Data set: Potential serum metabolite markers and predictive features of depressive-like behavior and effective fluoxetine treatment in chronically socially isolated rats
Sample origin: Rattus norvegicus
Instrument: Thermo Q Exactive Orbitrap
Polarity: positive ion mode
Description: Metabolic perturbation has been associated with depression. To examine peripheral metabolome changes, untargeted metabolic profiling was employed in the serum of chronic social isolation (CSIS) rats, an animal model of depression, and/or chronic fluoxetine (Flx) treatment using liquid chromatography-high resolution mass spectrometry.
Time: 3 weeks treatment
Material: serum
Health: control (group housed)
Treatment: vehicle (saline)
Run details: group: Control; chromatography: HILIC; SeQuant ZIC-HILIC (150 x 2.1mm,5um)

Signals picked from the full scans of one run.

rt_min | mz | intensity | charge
12.71 | 155.081 | 5.0e4 | -
12.71 | 67.029 | 5.0e4 | -
12.71 | 68.050 | 4.3e4 | -
12.71 | 167.089 | 4.0e4 | -
12.71 | 105.074 | 3.2e4 | -
12.71 | 137.071 | 3.2e4 | -
12.71 | 294.227 | 2.5e4 | -
12.71 | 128.062 | 2.3e4 | -
12.77 | 373.179 | 1.2e6 | -
12.77 | 220.066 | 1.2e6 | 1
12.77 | 214.058 | 1.0e6 | -
12.77 | 177.100 | 8.2e5 | -
12.77 | 115.086 | 8.2e5 | -
12.77 | 114.055 | 6.9e5 | -
12.77 | 200.102 | 6.4e5 | -
12.77 | 130.159 | 4.2e5 | -
12.77 | 160.073 | 4.1e5 | -
12.77 | 141.066 | 3.9e5 | -
12.77 | 395.161 | 3.3e5 | -
12.77 | 133.097 | 3.3e5 | -
12.77 | 60.045 | 2.4e5 | -
12.77 | 199.082 | 2.1e5 | -
12.77 | 271.048 | 2.1e5 | -
12.77 | 181.058 | 2.0e5 | -
12.77 | 158.092 | 1.7e5 | -
12.77 | 417.143 | 1.7e5 | -
12.77 | 153.063 | 1.7e5 | -
12.77 | 130.097 | 1.6e5 | -
12.77 | 79.990 | 1.2e5 | -
12.77 | 71.068 | 7.0e4 | -
12.77 | 288.191 | 6.4e4 | -
12.77 | 236.040 | 5.0e4 | -
12.77 | 121.084 | 3.6e4 | -
12.77 | 192.102 | 3.4e4 | -
12.77 | 127.050 | 3.1e4 | -
12.77 | 118.089 | 3.1e4 | -
12.77 | 221.092 | 2.9e4 | -
12.77 | 71.013 | 2.7e4 | -
12.77 | 138.066 | 2.3e4 | -
12.82 | 74.060 | 7.4e5 | -
12.82 | 141.113 | 4.9e5 | -
12.82 | 288.074 | 2.0e5 | -
12.82 | 286.139 | 1.9e5 | -
12.82 | 270.063 | 1.8e5 | -
12.82 | 191.066 | 1.4e5 | -
12.82 | 614.221 | 1.1e5 | -
12.82 | 83.069 | 1.0e5 | -
12.82 | 138.055 | 9.8e4 | -
12.82 | 380.255 | 5.7e4 | -
12.82 | 81.047 | 4.7e4 | -
12.82 | 295.113 | 4.4e4 | -
12.82 | 82.065 | 3.2e4 | -
12.82 | 188.070 | 2.8e4 | -
12.82 | 200.128 | 2.8e4 | -
12.82 | 238.115 | 2.6e4 | -
12.82 | 183.113 | 2.5e4 | -
12.88 | 401.173 | 1.8e5 | -
12.93 | 89.069 | 1.9e5 | -
12.93 | 834.887 | 1.5e5 | 2
12.93 | 191.040 | 3.8e4 | -
12.93 | 368.424 | 2.5e4 | -
12.99 | 270.100 | 3.6e5 | -
12.99 | 266.159 | 2.6e5 | -
12.99 | 180.086 | 1.5e5 | -
12.99 | 268.102 | 9.3e4 | -
12.99 | 320.163 | 4.4e4 | -
12.99 | 154.050 | 3.5e4 | -
12.99 | 86.023 | 2.6e4 | -
12.99 | 111.044 | 2.2e4 | -
13.04 | 298.100 | 8.8e5 | -
13.04 | 216.063 | 8.5e5 | -
13.04 | 305.145 | 6.9e5 | -
13.04 | 138.102 | 3.3e5 | 1
13.04 | 320.082 | 2.6e5 | -
13.04 | 522.202 | 1.6e5 | -
13.04 | 342.064 | 1.4e5 | -
13.04 | 425.211 | 1.1e5 | -
13.04 | 327.126 | 9.3e4 | -
13.04 | 250.091 | 7.6e4 | -
13.04 | 109.076 | 7.3e4 | -
13.04 | 259.091 | 5.9e4 | -
13.04 | 103.086 | 4.4e4 | -
13.04 | 168.065 | 3.9e4 | -
13.04 | 783.569 | 3.1e4 | -
13.04 | 122.060 | 2.6e4 | -
13.04 | 520.507 | 2.5e4 | -
13.04 | 80.037 | 2.5e4 | -
13.10 | 235.092 | 8.5e5 | -
13.10 | 84.081 | 6.7e5 | -
13.10 | 124.089 | 1.3e5 | -
13.10 | 220.081 | 9.0e4 | -
13.10 | 759.570 | 5.5e4 | -
13.10 | 83.040 | 4.8e4 | -
13.10 | 347.207 | 4.4e4 | -
13.10 | 240.134 | 3.5e4 | -
13.10 | 241.029 | 2.6e4 | -
13.10 | 787.601 | 2.5e4 | -
13.10 | 109.071 | 2.5e4 | -
13.10 | 167.081 | 2.4e4 | -
13.10 | 165.102 | 2.3e4 | -
13.10 | 260.123 | 2.2e4 | -
13.10 | 201.123 | 2.2e4 | -
13.10 | 151.061 | 2.1e4 | -
13.16 | 74.096 | 1.3e6 | -
13.16 | 60.056 | 5.1e5 | -
13.16 | 133.061 | 1.7e5 | -
13.16 | 215.102 | 7.4e4 | -
13.16 | 76.076 | 6.9e4 | -
13.16 | 88.050 | 4.6e4 | -
13.16 | 100.039 | 4.2e4 | -
13.16 | 242.283 | 2.7e4 | -
13.16 | 154.059 | 2.3e4 | -
13.21 | 144.982 | 8.5e5 | -
13.21 | 335.073 | 3.9e5 | -
13.21 | 295.095 | 1.8e5 | -
13.21 | 80.948 | 5.3e4 | -
13.21 | 393.297 | 5.2e4 | -
13.21 | 243.095 | 5.2e4 | -
13.21 | 221.076 | 4.5e4 | -
13.21 | 354.931 | 3.6e4 | -
13.21 | 150.055 | 2.7e4 | -
13.21 | 178.086 | 2.7e4 | -
13.21 | 204.086 | 2.6e4 | -
13.21 | 185.092 | 2.5e4 | -
13.21 | 171.113 | 2.2e4 | -
13.21 | 170.081 | 2.2e4 | -
13.21 | 72.044 | 2.1e4 | -
13.27 | 647.816 | 4.9e4 | -
13.32 | 169.097 | 6.9e5 | 1
13.32 | 152.070 | 5.7e5 | 1
13.32 | 184.144 | 1.1e5 | -
13.32 | 134.060 | 1.1e5 | -
13.32 | 338.155 | 9.2e4 | -
13.32 | 151.086 | 6.5e4 | -
13.32 | 207.097 | 4.4e4 | -
13.38 | 246.094 | 2.5e5 | -
13.38 | 288.191 | 2.4e5 | 1
13.38 | 224.112 | 1.8e5 | -
13.38 | 124.089 | 1.4e5 | -
13.38 | 206.102 | 1.1e5 | -
13.38 | 126.022 | 9.6e4 | -
13.38 | 83.068 | 9.5e4 | -
13.38 | 124.076 | 7.1e4 | -
13.38 | 152.026 | 4.2e4 | -
13.38 | 254.149 | 3.7e4 | -
13.38 | 200.996 | 2.4e4 | -
13.38 | 199.107 | 2.4e4 | -
13.38 | 112.039 | 2.3e4 | -
13.38 | 542.885 | 2.2e4 | -
13.43 | 698.339 | 2.6e5 | 2
13.43 | 238.154 | 2.5e5 | -
13.43 | 243.144 | 1.2e5 | -
13.43 | 262.103 | 9.7e4 | -
13.43 | 302.134 | 6.5e4 | -
13.43 | 668.334 | 5.6e4 | -
13.43 | 180.102 | 4.0e4 | -
13.49 | 582.292 | 5.0e5 | 2
13.49 | 266.159 | 1.7e5 | -
13.54 | 227.139 | 1.6e5 | -
13.60 | 101.079 | 3.7e5 | -
13.60 | 135.003 | 1.4e5 | -
13.60 | 474.255 | 8.7e4 | -
13.60 | 270.977 | 6.2e4 | -
13.60 | 250.177 | 5.5e4 | -
13.60 | 216.922 | 4.4e4 | -
13.60 | 100.072 | 4.0e4 | -
13.60 | 100.079 | 3.5e4 | -
13.60 | 546.351 | 3.2e4 | -
13.66 | 777.374 | 8.3e5 | 2
13.66 | 238.089 | 7.9e4 | -
13.66 | 107.967 | 4.3e4 | -
13.66 | 246.108 | 4.1e4 | -
13.66 | 81.047 | 4.0e4 | -
13.66 | 189.073 | 3.7e4 | -
13.66 | 154.058 | 2.8e4 | -
13.66 | 231.170 | 2.4e4 | -
13.66 | 406.328 | 2.3e4 | -
13.66 | 206.073 | 2.2e4 | -
13.71 | 274.175 | 5.9e4 | -
13.77 | 88.076 | 8.5e5 | -
13.77 | 182.092 | 5.8e5 | 1
13.77 | 60.056 | 4.4e5 | -
13.77 | 141.113 | 4.3e5 | -
13.77 | 260.052 | 1.7e5 | -
13.77 | 124.089 | 1.3e5 | -
13.77 | 163.071 | 7.5e4 | -
13.77 | 227.175 | 6.8e4 | -
13.77 | 413.265 | 3.1e4 | -
13.77 | 82.945 | 2.1e4 | -
13.82 | 61.040 | 1.1e6 | -
13.82 | 130.159 | 4.7e5 | -
13.82 | 125.015 | 4.4e5 | -
13.82 | 104.070 | 3.9e5 | -
13.82 | 76.039 | 3.7e5 | -
13.82 | 60.045 | 2.5e5 | -
13.82 | 191.103 | 7.6e4 | -
13.82 | 305.123 | 5.9e4 | -
13.88 | 335.073 | 3.7e5 | -
13.88 | 187.144 | 1.9e5 | -
13.88 | 156.138 | 6.2e4 | -
